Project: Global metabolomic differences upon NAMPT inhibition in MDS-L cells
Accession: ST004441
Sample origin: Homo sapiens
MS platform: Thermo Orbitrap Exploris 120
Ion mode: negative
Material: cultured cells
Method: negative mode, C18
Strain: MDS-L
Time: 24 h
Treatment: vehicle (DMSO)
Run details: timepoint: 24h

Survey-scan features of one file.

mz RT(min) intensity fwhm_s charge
531.919 0.63 3.9e5 3 -
280.451 0.63 3.5e5 4 -
281.448 0.63 2.0e5 2 -
544.797 0.63 1.8e5 3 -
80.963 0.63 1.8e5 2 -
170.046 0.63 1.1e5 2 -
130.051 0.63 3.5e5 4 -
111.009 0.63 3.2e5 4 -
445.053 0.63 2.5e5 4 -
288.778 0.63 2.5e5 3 -
189.041 0.63 2.1e5 4 -
142.975 0.63 1.6e5 4 -
114.020 0.64 4.0e5 4 -
287.841 0.64 3.9e5 4 -
188.866 0.64 3.9e5 1 -
165.040 0.64 3.3e5 1 -
225.841 0.64 3.3e5 2 -
245.043 0.64 2.9e5 2 -
102.056 0.64 2.8e5 1 -
220.033 0.64 2.7e5 3 -
313.044 0.64 2.2e5 2 -
197.022 0.64 2.1e5 3 -
167.834 0.64 3.6e5 1 -
173.046 0.64 2.1e5 4 -
80.975 0.65 3.5e5 6 -
670.597 0.65 3.1e5 1 -
552.682 0.65 2.5e5 1 -
648.567 0.65 3.9e5 1 -
640.579 0.65 3.9e5 1 -
675.550 0.65 3.1e5 1 -
226.816 0.66 3.9e5 1 -
663.536 0.66 3.7e5 1 -
380.740 0.66 2.8e5 1 -
674.551 0.66 2.8e5 1 -
238.863 0.66 2.8e5 1 -
532.650 0.66 2.7e5 1 -
128.035 0.67 3.2e5 1 -
222.916 0.67 2.8e5 3 -
414.867 0.67 3.4e5 3 -
450.868 0.67 2.9e5 1 -
